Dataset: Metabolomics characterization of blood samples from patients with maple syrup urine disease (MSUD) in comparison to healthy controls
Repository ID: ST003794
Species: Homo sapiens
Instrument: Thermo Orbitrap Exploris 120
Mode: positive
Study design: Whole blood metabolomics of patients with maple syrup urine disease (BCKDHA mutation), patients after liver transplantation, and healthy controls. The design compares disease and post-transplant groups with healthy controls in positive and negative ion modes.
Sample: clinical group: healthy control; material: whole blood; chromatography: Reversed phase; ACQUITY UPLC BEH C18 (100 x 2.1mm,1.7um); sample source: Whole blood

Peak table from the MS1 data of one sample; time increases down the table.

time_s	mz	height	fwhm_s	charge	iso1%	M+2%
27	372.8801	1.5e6	2	1	16	29
27	356.9053	1.4e6	2	1	11	21
27	424.8931	1.3e6	2	1	17	20
27	272.9444	1.2e6	2	-	-	-
27	660.8051	1.1e6	1	1	20	19
27	252.8824	1.1e6	2	-	-	-
27	404.8315	1.1e6	2	-	-	-
27	441.1885	9.8e5	5	1	28	-
27	576.8431	9.8e5	1	-	-	-
27	236.9085	6.8e5	2	-	-	-
27	288.9223	6.3e5	2	-	-	-
27	220.9310	5.4e5	2	-	-	-
27	722.7740	5.2e5	1	-	-	-
27	338.8419	5.0e5	2	-	-	-
27	340.9318	4.5e5	2	-	-	-
27	390.8510	4.3e5	2	-	-	-
27	790.7611	4.3e5	1	-	-	-
27	474.8144	3.8e5	1	-	-	-
27	806.7355	3.6e5	1	-	-	-
27	534.7890	3.6e5	2	-	-	-
27	774.7868	3.6e5	2	-	-	-
27	187.1917	3.4e5	3	-	-	-
27	408.9192	3.4e5	2	-	-	-
27	628.8562	2.7e5	1	-	-	-
27	874.7218	2.7e5	1	-	-	-
27	690.8251	2.6e5	1	-	-	-
27	406.8296	2.1e5	1	-	-	-
27	842.7749	2.0e5	1	-	-	-
27	578.8399	1.8e5	1	-	-	-
27	752.7541	1.8e5	1	-	-	-
27	719.7599	1.8e5	1	-	-	-
27	718.7605	1.6e5	1	-	-	-
27	646.8281	1.5e5	1	-	-	-
27	365.1934	1.5e5	2	-	-	-
27	696.8434	1.4e5	1	-	-	-
27	540.8056	1.5e6	1	-	-	-
27	508.8554	1.3e6	2	-	-	-
27	592.8178	1.3e6	1	1	17	25
27	676.7797	1.2e6	1	1	22	25
27	608.7927	1.2e6	1	-	-	-
27	744.7671	8.8e5	1	1	31	34
27	692.7544	7.5e5	1	1	24	43
27	624.7671	7.5e5	1	-	-	-
27	488.7926	7.4e5	2	-	-	-
27	728.7928	7.3e5	1	-	-	-
27	644.8304	7.3e5	1	-	-	-
27	556.7799	7.3e5	1	-	-	-
27	812.7544	7.3e5	1	-	-	-
27	760.7416	6.2e5	1	1	42	-
27	492.8808	6.2e5	2	-	-	-
27	828.7286	6.1e5	1	-	-	-
27	666.8244	5.0e5	1	-	-	-
27	796.7798	4.3e5	1	-	-	-
27	610.7895	4.1e5	1	-	-	-
27	776.7157	4.1e5	1	-	-	-
27	542.8029	4.0e5	1	-	-	-
27	734.8121	3.9e5	1	-	-	-
27	560.8685	3.9e5	1	-	-	-
27	712.8183	3.9e5	1	-	-	-
27	309.1251	3.7e5	4	-	-	-
27	708.7288	3.7e5	1	-	-	-
27	582.8628	3.5e5	1	-	-	-
27	688.7757	3.2e5	1	-	-	-
27	640.7417	2.7e5	1	-	-	-
27	420.8051	2.5e5	1	-	-	-
27	324.8622	2.5e5	1	-	-	-
27	784.7316	2.4e5	1	-	-	-
27	558.7771	2.4e5	1	-	-	-
27	780.8053	2.3e5	1	-	-	-
27	185.0420	1.6e5	5	-	-	-
27	389.8543	1.5e5	1	-	-	-
28	292.8454	1.4e6	2	-	-	-
28	598.8368	1.2e6	1	-	-	-
28	578.7710	1.2e6	1	-	-	-
28	682.7981	1.2e6	1	-	-	-
28	192.9100	1.2e6	2	-	-	-
28	646.7588	1.1e6	1	-	-	-
28	698.7723	1.1e6	1	-	-	-
28	714.7461	1.1e6	1	1	16	-
28	766.7595	1.1e6	1	-	-	-
28	442.7959	9.7e5	1	-	-	-
28	782.7335	9.3e5	1	-	-	-
28	344.8588	9.2e5	2	-	-	-
28	208.8840	9.0e5	2	-	-	-
28	750.7855	7.5e5	1	-	-	-
28	564.7951	7.0e5	1	-	-	-
28	328.8849	6.1e5	2	-	-	-
28	514.8752	6.0e5	1	-	-	-
28	548.8206	6.0e5	1	-	-	-
28	662.7361	5.7e5	2	-	-	-
28	850.7214	5.6e5	1	-	-	-
28	512.7813	5.6e5	1	-	-	-
28	360.8327	5.5e5	2	-	-	-
28	730.7223	4.9e5	1	-	-	-
28	362.9263	4.8e5	2	-	-	-
28	834.7469	4.7e5	1	-	-	-
28	298.1874	4.1e5	3	-	-	-
28	700.7706	4.1e5	1	-	-	-
28	526.7573	4.1e5	1	-	-	-
28	798.7082	4.0e5	1	-	-	-
28	818.7732	3.6e5	1	-	-	-
28	430.9137	3.4e5	1	-	-	-
28	444.7938	3.4e5	1	-	-	-
28	648.7565	3.3e5	1	-	-	-
28	594.7451	3.2e5	1	-	-	-
28	294.9389	3.0e5	2	-	-	-
28	724.7775	2.5e5	2	-	-	-
28	176.9361	2.1e5	2	-	-	-
28	329.0098	1.9e5	2	-	-	-
28	688.7424	7.4e5	1	-	-	-
28	756.7297	6.0e5	1	-	-	-
28	672.7684	4.8e5	1	-	-	-
28	740.7539	3.8e5	2	-	-	-
28	332.8526	3.0e5	2	-	-	-
28	656.7920	2.8e5	2	-	-	-
28	348.8266	2.8e5	1	-	-	-
28	278.8695	2.8e5	1	-	-	-
28	108.9489	1.6e5	2	-	-	-
28	416.7933	1.5e6	2	-	-	-
28	452.8330	1.5e6	2	-	-	-
28	402.8167	1.3e6	2	-	-	-
28	470.8041	1.2e6	1	-	-	-
28	536.7943	1.1e6	1	-	-	-
28	180.9039	1.0e6	4	-	-	-
28	486.7780	1.0e6	1	-	-	-
28	552.7682	9.2e5	1	-	-	-
28	386.8428	8.8e5	2	-	-	-
28	418.7908	7.4e5	2	-	-	-
28	454.8303	7.3e5	1	-	-	-
28	604.7819	7.2e5	1	-	-	-
28	212.8518	6.3e5	4	-	-	-
28	538.7918	5.6e5	1	-	-	-
28	568.7416	5.5e5	1	-	-	-
28	554.7650	5.2e5	1	-	-	-
28	502.7515	4.9e5	1	-	-	-
28	696.6854	4.7e5	1	-	-	-
28	209.0089	4.7e5	2	-	-	-
28	680.7117	4.7e5	1	-	-	-
28	636.7292	4.5e5	1	-	-	-
28	223.0245	4.1e5	2	-	-	-
28	694.6884	3.7e5	1	-	-	-
28	310.8418	3.6e5	1	-	-	-
28	736.6726	3.5e5	1	-	-	-
28	746.7002	3.0e5	1	-	-	-
28	434.7644	2.9e5	1	-	-	-
28	381.1673	2.2e5	5	-	-	-
28	338.7977	2.2e5	2	-	-	-
28	261.0224	1.4e5	1	-	-	-
29	368.8714	9.1e5	2	-	-	-
29	193.0350	7.6e5	3	-	-	-
29	207.0506	7.2e5	2	-	-	-
29	526.7659	6.9e5	1	-	-	-
29	610.7269	6.3e5	1	-	-	-
29	544.7366	6.2e5	2	-	-	-
29	492.7225	6.2e5	2	-	-	-
29	528.7630	6.0e5	2	-	-	-
29	596.7506	4.9e5	1	-	-	-
29	300.8840	4.9e5	2	-	-	-
29	626.7007	4.4e5	1	-	-	-
29	678.7145	4.4e5	1	-	-	-
29	558.7122	4.3e5	2	-	-	-
29	628.6980	4.2e5	1	-	-	-
29	612.7243	4.2e5	1	-	-	-
29	370.8686	4.2e5	1	-	-	-
29	348.8058	4.1e5	2	-	-	-
29	318.8553	4.0e5	2	-	-	-
29	594.7537	3.9e5	2	-	-	-
29	754.6438	3.8e5	1	-	-	-
29	512.7895	3.7e5	1	-	-	-
29	702.6308	3.5e5	1	-	-	-
29	668.6858	3.3e5	1	-	-	-
29	828.5769	2.8e5	1	-	-	-
29	578.7804	2.7e5	1	-	-	-
29	704.6294	2.6e5	1	-	-	-
29	812.6031	2.6e5	1	-	-	-
29	712.6618	2.5e5	1	-	-	-
29	438.8561	2.4e5	1	-	-	-
29	213.2074	2.0e5	1	-	-	-
29	302.8813	1.9e5	2	-	-	-
29	458.7781	1.5e6	2	-	-	-
29	268.8398	1.5e6	2	-	-	-
29	392.7878	1.4e6	2	-	-	-
29	474.7519	1.3e6	2	-	-	-
29	374.8165	1.2e6	2	-	-	-
29	406.7645	1.2e6	2	-	-	-
29	460.7753	1.2e6	2	-	-	-
29	476.7491	1.1e6	2	-	-	-
29	442.8041	1.1e6	2	-	-	-
29	80.9479	1.1e6	3	-	-	-
29	316.8579	1.0e6	2	-	-	-
29	282.8160	9.6e5	2	-	-	-
29	171.0530	9.0e5	2	-	-	-
29	332.8319	9.0e5	2	-	-	-
29	155.0791	8.5e5	2	-	-	-
29	444.8015	7.8e5	2	-	-	-
29	534.7078	7.3e5	2	-	-	-
29	542.7396	7.0e5	2	-	-	-
29	532.7109	5.9e5	2	-	-	-
29	308.8264	5.9e5	2	-	-	-
29	490.7254	5.7e5	2	-	-	-
